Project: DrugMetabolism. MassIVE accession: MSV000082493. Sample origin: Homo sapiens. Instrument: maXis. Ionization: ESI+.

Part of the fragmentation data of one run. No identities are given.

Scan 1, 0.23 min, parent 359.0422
80.9490 (51); 96.9211 (56); 98.9205 (33); 114.8935 (32); 116.8897 (19); 146.0221 (28); 160.0295 (19); 182.0790 (22); 199.9897 (44); 204.0226 (18); 205.0898 (21); 222.8627 (19); 224.8673 (18); 229.9417 (19); 240.9590 (19); 241.0495 (23); 243.0221 (18); 255.0292 (52); 257.0445 (30); 269.0483 (160); 298.0393 (25); 300.9865 (19); 301.0373 (132); 302.0439 (39); 315.0514 (73); 316.0531 (19); 341.0208 (19); 359.0412 (1000)

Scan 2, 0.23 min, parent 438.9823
80.9474 (128); 82.9424 (60); 96.9200 (29); 112.8934 (29); 186.9107 (47); 191.0318 (31); 199.9913 (34); 203.0443 (44); 206.8898 (65); 251.8990 (32); 252.8684 (32); 254.8238 (43); 255.0312 (33); 256.8149 (59); 258.8104 (31); 261.0092 (31); 283.0245 (48); 318.7796 (28); 324.8085 (29); 332.8712 (41); 364.7824 (28); 381.0227 (184); 383.0238 (39); 396.9943 (39); 398.9950 (36); 403.0061 (1000); 404.0110 (54); 405.0169 (66)

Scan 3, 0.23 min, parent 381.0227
80.9471 (130); 82.9440 (77); 114.8992 (26); 138.9025 (51); 140.9059 (30); 162.0471 (24); 164.9284 (52); 179.0180 (24); 180.0094 (25); 196.8616 (49); 198.8613 (84); 199.9882 (55); 200.0404 (28); 200.8584 (33); 202.9096 (26); 203.0502 (1000); 204.0518 (23); 207.0149 (55); 207.2515 (23); 220.8767 (28); 229.1288 (25); 244.0782 (26); 256.8271 (35); 267.9567 (25); 274.9114 (23); 291.1079 (35); 338.0521 (24); 381.0247 (286)

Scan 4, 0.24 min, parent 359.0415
104.9891 (12); 120.0010 (11); 130.9937 (12); 136.0456 (12); 138.0474 (15); 141.1655 (13); 146.0069 (11); 164.9220 (11); 181.0027 (16); 182.0738 (14); 199.9879 (56); 204.0218 (53); 228.0201 (21); 232.8977 (11); 255.0291 (47); 257.0455 (18); 258.0491 (12); 269.0473 (203); 272.0654 (14); 273.0407 (18); 287.0586 (46); 298.0420 (12); 301.0374 (93); 302.0439 (19); 313.0433 (11); 315.0486 (59); 341.0307 (16); 359.0428 (1000)

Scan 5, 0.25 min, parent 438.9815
80.9469 (281); 82.9450 (107); 140.9027 (57); 142.0464 (41); 196.8596 (86); 198.8607 (115); 203.0493 (58); 207.0083 (63); 222.8776 (55); 224.8891 (48); 254.8157 (33); 256.8236 (121); 258.8114 (67); 261.0089 (182); 261.0397 (76); 263.0094 (40); 274.9110 (42); 274.9918 (59); 279.9563 (40); 280.8552 (48); 293.0940 (34); 294.1054 (48); 323.0349 (49); 381.0201 (186); 382.0241 (45); 397.9954 (41); 403.0061 (1000); 404.0060 (92)

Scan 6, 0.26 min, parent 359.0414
112.8975 (11); 126.9737 (12); 132.0026 (13); 134.0174 (16); 138.0496 (28); 146.0150 (14); 164.0294 (13); 178.0101 (18); 187.0394 (12); 191.0416 (11); 199.0434 (13); 199.9859 (50); 200.9876 (11); 203.0553 (16); 204.0209 (26); 244.0082 (11); 255.0308 (56); 257.0457 (25); 269.0466 (279); 270.0506 (37); 271.0549 (25); 287.0603 (26); 299.0360 (11); 301.0306 (48); 302.0514 (13); 305.0635 (14); 315.0526 (55); 359.0417 (1000)

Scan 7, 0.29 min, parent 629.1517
203.0769 (13); 204.0221 (12); 221.0808 (11); 233.0482 (14); 279.0541 (13); 315.0766 (101); 316.0817 (22); 337.0057 (11); 337.0598 (1000); 338.0636 (105); 339.0598 (11); 629.1541 (67)

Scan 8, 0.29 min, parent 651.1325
148.9595 (12); 166.0142 (12); 199.9878 (12); 203.0508 (37); 204.0519 (14); 245.1029 (10); 255.0369 (12); 257.0454 (15); 257.0779 (14); 269.0464 (72); 301.0482 (17); 315.0224 (18); 315.0782 (1000); 316.0807 (98); 337.0580 (29); 353.0425 (11); 356.0314 (11); 357.0213 (11); 357.0483 (11); 359.0417 (815); 360.0491 (82); 361.0479 (15); 381.0251 (21); 402.9997 (61); 418.9826 (21); 438.9817 (37); 472.9852 (30); 651.1337 (355)

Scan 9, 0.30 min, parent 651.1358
112.8927 (13); 175.1251 (11); 203.0503 (27); 211.0386 (11); 269.0448 (33); 301.0333 (14); 312.7629 (10); 315.0778 (1000); 316.0833 (120); 317.0830 (28); 356.0378 (14); 358.9218 (13); 359.0423 (646); 359.3264 (11); 360.0439 (90); 361.0420 (35); 381.0294 (18); 403.0133 (26); 438.9823 (22); 460.9549 (12); 472.9857 (21); 484.9035 (11); 651.1362 (213)

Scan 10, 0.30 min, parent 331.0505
80.9472 (27); 82.0682 (77); 122.0786 (56); 165.0278 (27); 169.0580 (31); 181.0678 (110); 183.0460 (40); 195.0433 (43); 199.0337 (61); 199.0715 (47); 203.0510 (223); 207.0453 (64); 211.9923 (37); 213.1617 (70); 214.0151 (52); 225.0494 (46); 226.0184 (43); 241.0171 (43); 243.0796 (101); 261.0770 (93); 269.0475 (99); 269.1081 (52); 285.0440 (39); 287.0515 (211); 291.0466 (42); 305.0645 (221); 306.0674 (76); 331.0493 (1000)

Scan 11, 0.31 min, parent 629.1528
203.0756 (18); 279.0537 (18); 315.0783 (118); 316.0791 (18); 317.0844 (11); 337.0599 (1000); 338.0599 (130); 339.0633 (28); 629.1543 (62)

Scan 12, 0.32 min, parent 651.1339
135.0020 (12); 226.0140 (11); 236.9387 (11); 255.0286 (10); 269.0456 (58); 301.0311 (17); 315.0782 (1000); 316.0823 (109); 317.0821 (32); 331.0446 (15); 337.0600 (51); 338.0636 (13); 359.0412 (537); 360.0425 (50); 361.0481 (20); 365.0309 (15); 369.0074 (13); 381.0215 (14); 382.0284 (11); 402.9999 (24); 438.9799 (16); 651.1354 (281)

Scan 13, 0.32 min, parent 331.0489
150.0136 (46); 150.9747 (40); 153.8522 (38); 154.0047 (53); 160.0277 (36); 165.0350 (34); 181.0647 (39); 185.0261 (44); 201.0478 (48); 203.0529 (53); 206.0273 (41); 224.2419 (36); 225.0512 (220); 231.0602 (68); 234.0300 (55); 241.0573 (43); 243.0629 (173); 247.0581 (34); 251.0333 (54); 269.0545 (57); 270.0428 (68); 279.0752 (38); 287.0204 (36); 287.0530 (176); 288.0594 (86); 303.0623 (36); 305.0614 (164); 331.0516 (1000)

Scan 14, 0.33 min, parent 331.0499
80.9485 (30); 168.0142 (23); 169.0288 (31); 170.9784 (34); 183.0266 (54); 186.9904 (27); 199.0776 (32); 206.9865 (55); 211.9887 (26); 213.0537 (32); 217.0807 (44); 226.0566 (81); 234.0090 (36); 243.0677 (106); 244.0761 (40); 261.0214 (54); 266.0681 (21); 287.0564 (129); 305.0620 (143); 306.0593 (34); 311.0833 (34); 322.0119 (43); 331.0534 (1000)

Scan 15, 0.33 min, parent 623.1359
149.9470 (49); 226.0540 (56); 269.0389 (66); 269.9369 (101); 274.9309 (76); 287.0555 (176); 287.9513 (74); 315.0716 (127); 331.0450 (1000); 332.0512 (138); 337.0598 (158); 349.0570 (205); 393.9722 (90); 395.9729 (55); 413.9763 (85); 415.9732 (93); 455.9867 (125); 475.9893 (220); 478.9836 (95); 523.0182 (61); 540.0032 (518); 558.0182 (150); 623.1337 (330)

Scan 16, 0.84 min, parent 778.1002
143.0557 (117); 157.0834 (1000); 159.0591 (62); 252.8945 (51); 591.7927 (70); 594.5090 (70); 610.7553 (73); 626.1373 (57); 643.9927 (187); 660.9791 (54); 662.8748 (51); 674.9107 (76); 676.9874 (54); 680.8683 (68)

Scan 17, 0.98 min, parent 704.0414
83.0212 (74); 112.0393 (61); 117.9779 (76); 473.0115 (52); 478.9760 (46); 521.5084 (54); 536.7336 (56); 559.0096 (54); 568.7151 (67); 570.9615 (65); 602.0428 (72); 629.8533 (39); 643.8995 (152); 644.0103 (1000); 645.0179 (241); 646.0076 (54); 647.0200 (50); 654.9520 (89); 657.1038 (72); 670.1686 (43); 686.8475 (41)

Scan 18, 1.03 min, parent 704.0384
288.9257 (100); 304.9751 (74); 450.8578 (58); 558.9802 (68); 585.8223 (64); 610.8824 (77); 616.9417 (71); 643.7683 (55); 644.0137 (1000); 644.9958 (286); 652.4161 (55)

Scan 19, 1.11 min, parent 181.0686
97.9676 (55); 111.9733 (63); 113.9618 (120); 138.0633 (115); 139.0705 (74); 141.9504 (63); 148.9735 (57); 159.9708 (281); 163.0633 (93); 177.9797 (98); 181.0713 (1000)

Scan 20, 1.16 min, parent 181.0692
97.9691 (128); 113.9586 (50); 141.9546 (120); 177.9818 (78); 181.0716 (1000)

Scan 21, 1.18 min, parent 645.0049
279.1484 (236); 298.8866 (349); 302.9388 (283); 391.0247 (170); 463.8225 (217); 512.9962 (160); 542.6923 (160); 563.0231 (179); 577.8259 (208); 586.7040 (245); 619.5016 (340); 638.5185 (198); 642.8602 (264); 643.2074 (208); 645.0086 (1000)

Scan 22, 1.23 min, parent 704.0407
84.0805 (47); 482.7882 (31); 517.0479 (44); 521.8664 (26); 521.9205 (24); 557.1624 (51); 574.7800 (28); 584.7590 (32); 586.0948 (40); 622.0291 (54); 632.7974 (40); 636.9716 (27); 643.9106 (35); 644.0126 (1000); 645.0129 (161); 646.0114 (30); 646.0502 (38); 685.9749 (60)

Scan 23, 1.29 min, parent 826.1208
135.0042 (84); 147.0622 (64); 188.0543 (78); 188.0727 (104); 203.0541 (69); 205.0979 (273); 207.0982 (51); 208.0974 (64); 249.0582 (87); 374.8886 (53); 455.9969 (71); 470.0411 (56); 486.9729 (49); 551.9818 (38); 558.0115 (53); 603.9278 (44); 617.1749 (60); 622.0294 (1000); 623.0260 (140); 624.0243 (44); 637.0040 (58); 644.0031 (76); 702.0574 (53); 705.9117 (47); 716.9724 (64); 719.9271 (56); 747.0074 (84); 806.9777 (64)

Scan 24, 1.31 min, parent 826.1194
159.0875 (38); 175.0374 (38); 188.0670 (195); 189.0723 (35); 205.0956 (307); 206.0964 (93); 241.0896 (54); 241.9995 (56); 248.9216 (40); 249.0587 (78); 256.3186 (44); 394.9407 (33); 402.9470 (61); 445.0239 (63); 452.9453 (39); 475.9734 (42); 540.0109 (38); 573.6410 (44); 621.8810 (40); 622.0280 (1000); 623.0245 (142); 624.0410 (53); 626.3130 (38); 637.7800 (38); 644.0167 (57); 700.4182 (49); 708.4290 (44); 728.8556 (40)

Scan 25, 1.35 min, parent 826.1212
175.0355 (95); 188.0688 (209); 205.0954 (221); 249.0634 (38); 270.9753 (35); 334.9291 (36); 408.0622 (76); 416.9581 (35); 457.0592 (39); 459.4623 (39); 475.1299 (51); 485.0690 (38); 520.0007 (45); 580.0824 (30); 618.9373 (39); 622.0280 (1000); 623.0291 (159); 624.0389 (59); 624.1876 (38); 625.2099 (45); 626.9357 (33); 644.9952 (41); 662.8511 (44); 680.1921 (35); 684.9923 (36); 729.9337 (39); 768.1076 (53); 791.9731 (39)

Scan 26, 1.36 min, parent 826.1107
188.0689 (302); 189.0750 (34); 190.0739 (35); 191.9505 (51); 205.0977 (290); 206.0985 (115); 360.9000 (39); 381.0201 (24); 457.9762 (30); 469.4985 (44); 473.6643 (40); 500.0005 (23); 540.0016 (25); 620.4058 (38); 621.9094 (66); 622.0312 (1000); 622.1539 (32); 622.2141 (25); 623.0415 (83); 641.8737 (35); 644.0402 (25); 695.2087 (77); 709.0686 (46); 723.1628 (34); 738.9244 (28); 741.0065 (43); 746.9868 (43); 823.0750 (30)

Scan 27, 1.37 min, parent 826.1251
130.0625 (34); 188.0709 (120); 190.0763 (19); 199.1325 (24); 205.0536 (18); 205.0958 (319); 205.1645 (19); 206.1042 (39); 227.0762 (23); 247.9423 (30); 249.0734 (26); 288.0060 (20); 356.0120 (26); 393.9785 (27); 510.9965 (28); 537.8588 (31); 621.1541 (42); 621.9545 (25); 622.0308 (1000); 623.0328 (85); 643.9962 (39); 645.0038 (42); 656.7651 (29); 686.9815 (25); 726.9174 (35); 763.5170 (35); 775.6414 (20); 793.0934 (19)

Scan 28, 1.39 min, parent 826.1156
157.0785 (46); 175.0278 (23); 188.0672 (163); 205.0979 (389); 227.0728 (32); 248.9770 (32); 249.0560 (23); 268.9747 (55); 321.0270 (33); 377.3004 (24); 393.9863 (23); 477.9365 (27); 532.9735 (37); 540.0291 (36); 544.1258 (25); 584.0288 (23); 620.9290 (30); 622.0317 (1000); 623.0306 (236); 624.0209 (28); 644.0220 (23); 683.9705 (30); 691.9041 (42); 706.9337 (30); 759.0861 (45); 762.9780 (34); 764.0536 (27); 795.1102 (49)

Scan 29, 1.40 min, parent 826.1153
130.1439 (30); 164.9183 (37); 188.0680 (157); 189.0731 (28); 205.0971 (217); 206.0967 (23); 207.0980 (28); 209.0870 (24); 249.0551 (58); 393.9662 (32); 448.9819 (33); 475.1270 (23); 505.4326 (31); 519.0833 (28); 540.0043 (41); 569.1107 (39); 621.8943 (46); 621.9447 (44); 622.0266 (1000); 623.0289 (149); 625.0352 (46); 644.0362 (36); 650.0385 (24); 682.6175 (31); 702.2043 (24); 736.9982 (31); 765.0798 (23); 784.8410 (31)

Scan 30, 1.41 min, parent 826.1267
176.0346 (40); 188.0685 (163); 204.9544 (33); 205.0733 (32); 205.0962 (236); 206.0744 (44); 207.1058 (62); 249.0636 (54); 250.0179 (60); 310.9818 (46); 391.0175 (46); 393.9586 (26); 477.9826 (42); 519.9979 (41); 541.0146 (44); 582.9617 (33); 597.0073 (44); 609.3586 (42); 620.9739 (28); 622.0325 (1000); 623.0359 (96); 623.9636 (30); 624.0060 (31); 624.0414 (37); 634.4346 (41); 671.0295 (35); 671.9826 (28); 689.0911 (41)

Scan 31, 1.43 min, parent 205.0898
118.0634 (22); 132.0798 (17); 142.0648 (23); 143.0729 (15); 144.0794 (66); 146.0593 (291); 147.0638 (12); 159.0904 (71); 170.0575 (53); 188.0694 (1000); 189.0725 (106)

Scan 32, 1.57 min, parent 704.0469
84.0828 (73); 226.9451 (51); 298.0264 (54); 383.9469 (31); 402.9971 (42); 433.7542 (40); 506.7769 (36); 538.8642 (47); 576.8690 (39); 582.0289 (26); 586.0889 (36); 599.8922 (33); 643.0970 (31); 643.3262 (37); 643.9428 (33); 644.0118 (1000); 644.2334 (30); 645.0031 (126); 645.9669 (31); 646.0048 (50); 646.2481 (39); 648.5352 (31); 657.9863 (26); 691.1183 (40)

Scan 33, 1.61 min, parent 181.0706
113.9642 (93); 124.0494 (299); 124.9493 (64); 136.9580 (122); 139.9576 (116); 141.9576 (55); 150.9475 (90); 157.9795 (105); 159.9659 (84); 165.0835 (81); 181.0742 (1000)

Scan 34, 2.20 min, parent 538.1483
136.0775 (165); 151.0974 (447); 152.1049 (81); 168.1020 (326); 169.1016 (89); 180.0573 (99); 197.0335 (69); 198.0556 (1000); 199.0421 (54); 200.0577 (106); 341.0815 (136); 360.9012 (121); 362.1116 (44); 402.9803 (40); 405.0259 (72); 436.9991 (104); 458.1104 (54); 468.8710 (49); 470.8169 (77); 477.9866 (42); 488.8047 (69); 517.0479 (72); 538.1487 (212)

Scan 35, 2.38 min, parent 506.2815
83.0253 (71); 86.0986 (63); 129.0988 (162); 131.0691 (46); 159.0896 (156); 173.1277 (90); 187.1117 (48); 243.0964 (46); 339.1371 (98); 350.8347 (52); 408.7552 (47); 426.0362 (48); 429.7626 (66); 435.9035 (76); 444.2462 (72); 449.8212 (51); 459.2583 (59); 468.9921 (48); 482.2492 (48); 482.9252 (48); 485.1878 (51); 488.3150 (64); 490.3423 (71); 495.0212 (62); 499.2460 (59); 501.5177 (94); 502.0167 (84); 506.2809 (1000)

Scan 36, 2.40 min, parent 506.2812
86.0957 (162); 129.0643 (57); 130.0626 (104); 147.0751 (127); 152.1078 (71); 159.0866 (126); 160.0910 (63); 170.0533 (61); 175.1178 (78); 238.9978 (60); 239.1194 (69); 253.1599 (86); 288.1970 (57); 309.2079 (72); 313.1881 (63); 318.6988 (83); 331.1370 (82); 334.1809 (57); 405.7224 (82); 406.8969 (68); 449.9195 (71); 453.2350 (83); 459.2382 (63); 462.7633 (69); 473.2378 (61); 488.9158 (57); 501.5374 (102); 506.2806 (1000)

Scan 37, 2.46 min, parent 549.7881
110.0719 (62); 111.0717 (41); 156.0781 (47); 201.0982 (40); 261.1082 (41); 271.0265 (41); 272.1714 (66); 274.1170 (38); 281.1397 (45); 293.0167 (44); 296.1440 (180); 297.1492 (38); 306.1309 (49); 308.1211 (40); 314.9936 (78); 324.1441 (85); 409.9163 (71); 418.2220 (38); 450.9351 (45); 454.9665 (40); 457.8491 (43); 472.1681 (52); 472.7503 (45); 473.2192 (49); 476.7468 (44); 490.9528 (55); 513.2371 (40); 549.7878 (1000)

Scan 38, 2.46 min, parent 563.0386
140.0200 (96); 247.1286 (69); 251.1215 (69); 255.0779 (49); 292.9666 (73); 293.0126 (1000); 294.0125 (265); 295.0092 (234); 311.0248 (49); 327.0020 (55); 328.8631 (49); 459.0290 (35); 474.9984 (61); 475.9439 (75)

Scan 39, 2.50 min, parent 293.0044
83.0203 (83); 90.9760 (114); 132.0670 (145); 144.1706 (77); 155.0177 (128); 158.9635 (117); 160.0600 (1000); 161.0652 (125); 162.1271 (77); 175.0360 (71); 177.0497 (122); 191.9713 (103); 222.9216 (60); 231.1480 (114); 232.9736 (74); 233.1239 (71); 255.9887 (60); 258.9925 (60); 260.1560 (68); 265.9589 (114); 266.8573 (60); 266.9096 (77); 269.0373 (94); 269.9998 (83); 274.1448 (63); 275.0974 (83); 291.1733 (77)

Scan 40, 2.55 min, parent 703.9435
138.0581 (107); 159.1955 (119); 165.0580 (99); 167.0358 (82); 179.0327 (119); 186.0792 (79); 202.1219 (82); 275.0998 (93); 285.1155 (71); 388.9687 (73); 403.1730 (85); 446.7458 (102); 479.0738 (124); 508.8639 (121); 509.2583 (121); 516.2569 (71); 521.1237 (79); 555.8432 (93); 570.7995 (73); 598.7198 (73); 611.8191 (93); 635.3408 (79); 640.9387 (104); 644.0099 (1000); 645.0190 (497); 646.8034 (85); 664.9011 (90); 682.4150 (71)

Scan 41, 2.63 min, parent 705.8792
174.1274 (137); 200.1248 (106); 201.1213 (96); 202.1229 (81); 207.0901 (72); 300.1974 (93); 365.0972 (77); 366.9272 (84); 420.7399 (125); 428.2544 (129); 455.7545 (135); 483.2477 (87); 491.7688 (158); 512.9968 (82); 520.2792 (76); 521.2897 (96); 524.8162 (89); 545.9089 (74); 555.3420 (101); 587.3167 (74); 594.6355 (72); 629.3154 (96); 637.6716 (76); 644.0121 (1000); 645.0215 (135); 646.0106 (77); 647.3598 (93); 703.8892 (122)

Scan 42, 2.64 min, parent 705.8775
126.0554 (70); 155.0813 (68); 180.0610 (80); 182.0456 (90); 255.1509 (76); 284.0848 (82); 325.2238 (68); 341.1763 (72); 345.7884 (72); 428.8793 (66); 443.0233 (62); 472.8932 (64); 544.0059 (68); 549.0151 (82); 568.3287 (119); 612.2899 (74); 614.4069 (90); 614.6450 (66); 616.8058 (82); 644.0115 (1000); 645.0138 (294); 651.0698 (74); 678.8347 (68); 684.3680 (78); 685.6364 (74); 686.3852 (84); 703.9059 (80); 705.8771 (78)

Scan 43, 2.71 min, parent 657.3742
181.9854 (74); 270.8660 (57); 290.8988 (63); 335.0877 (117); 348.9751 (94); 352.9623 (66); 355.0557 (69); 386.9136 (51); 400.9553 (111); 414.9323 (63); 419.0992 (77); 435.8859 (143); 436.8458 (54); 464.9306 (83); 465.0724 (60); 499.0625 (69); 517.9314 (80); 522.8557 (74); 523.8627 (86); 555.2193 (66); 555.6233 (123); 566.8182 (137); 574.8502 (111); 584.8586 (123); 594.8621 (71); 655.3699 (86); 657.3682 (1000)

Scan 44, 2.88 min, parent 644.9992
330.8631 (660); 388.0095 (320); 388.4039 (400); 403.0454 (680); 406.8811 (660); 406.9552 (400); 414.8619 (500); 457.4523 (420); 457.9579 (400); 460.9014 (580); 465.8995 (560); 466.8889 (540); 483.1881 (880); 500.9234 (1000); 506.9491 (540); 516.8765 (320); 531.2385 (500); 536.8930 (860); 560.8926 (520); 596.9761 (340); 599.2883 (520); 599.8322 (520); 642.2983 (480); 645.0004 (720)

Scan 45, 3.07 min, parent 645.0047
83.0174 (796); 135.0036 (545); 193.0036 (659); 195.1353 (614); 217.1221 (614); 288.9064 (409); 306.8047 (523); 418.8758 (659); 435.0918 (750); 444.0522 (455); 462.8432 (409); 509.1530 (545); 530.9285 (682); 537.9692 (545); 539.9182 (1000); 554.0358 (568); 556.9786 (977); 557.1034 (432); 566.0423 (477); 571.7584 (750); 576.8959 (523); 580.3020 (705); 584.9595 (750); 585.2371 (568); 598.0636 (568); 604.8627 (409); 605.2234 (477); 609.2855 (432)

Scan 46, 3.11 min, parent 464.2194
82.9413 (68); 137.0272 (81); 162.1321 (95); 179.0405 (70); 203.0664 (73); 220.0667 (68); 246.8762 (92); 249.0429 (108); 271.0891 (65); 272.2086 (92); 288.1578 (70); 290.1211 (105); 297.1311 (295); 298.1270 (86); 300.9164 (65); 317.1494 (103); 325.8030 (92); 333.1745 (92); 348.1483 (103); 348.7372 (89); 355.1861 (78); 381.8154 (68); 382.9249 (89); 402.8420 (70); 411.9964 (76); 429.2218 (81); 461.2234 (84); 464.2202 (1000)

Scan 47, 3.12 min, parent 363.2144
80.9473 (702); 97.0660 (936); 121.0612 (1000); 147.0777 (872); 147.1152 (851); 152.1037 (617); 161.0908 (723); 166.0810 (808); 167.0963 (638); 168.1026 (808); 169.1021 (830); 173.0917 (638); 175.1049 (574); 186.0968 (574); 187.1096 (660); 195.0351 (574); 207.0746 (638); 215.1403 (595); 221.9349 (660); 223.0595 (872); 224.1467 (638); 250.9492 (723); 282.1530 (574); 298.1538 (595); 299.2076 (808); 309.1827 (574); 317.8790 (574); 325.0757 (617)

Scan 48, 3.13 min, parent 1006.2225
278.3320 (104); 299.1287 (117); 402.9689 (78); 420.9018 (74); 426.8699 (104); 448.7560 (100); 591.7255 (91); 601.0613 (68); 644.0106 (1000); 645.0239 (269); 706.7623 (204); 735.1434 (97); 805.7404 (71); 807.1917 (117); 811.8627 (94); 828.8124 (113); 834.9316 (104); 839.6125 (84); 844.6842 (71); 856.8120 (65); 860.6513 (120); 885.9363 (61); 887.6785 (74); 890.9179 (78); 902.8546 (100); 912.7310 (168); 914.6853 (74); 925.5886 (113)

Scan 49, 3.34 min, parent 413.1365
116.0678 (33); 133.0605 (38); 142.9387 (1000); 149.0695 (35); 158.0823 (55); 160.9486 (107); 162.9444 (27); 185.0396 (48); 202.9589 (36); 217.1200 (36); 288.9187 (38); 310.9642 (25); 312.8377 (19); 319.1924 (20); 336.9345 (30); 350.8925 (32); 387.1698 (25); 396.8840 (20); 396.9423 (31); 411.3721 (20)

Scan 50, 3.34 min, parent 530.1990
136.9200 (127); 154.9305 (202); 156.9334 (77); 164.9212 (104); 213.9607 (91); 214.9621 (70); 222.8750 (159); 224.8827 (75); 252.8805 (75); 280.9862 (70); 298.1060 (95); 327.1632 (68); 337.0778 (73); 401.0248 (73); 407.1257 (73); 425.1321 (376); 426.1327 (95); 443.1398 (1000); 444.1430 (311); 445.1311 (84); 448.1288 (120); 461.1538 (102); 466.1666 (141); 467.1630 (129); 468.1316 (82); 479.1610 (73); 501.0241 (77); 502.1752 (77)

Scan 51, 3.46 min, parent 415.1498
95.0862 (42); 142.9387 (1000); 144.8842 (45); 157.0536 (74); 175.0372 (67); 197.0824 (74); 258.1410 (69); 321.1390 (72); 353.1789 (40); 355.1699 (72); 357.0919 (47); 372.8434 (67); 382.1648 (77); 413.1383 (55); 413.2324 (92)
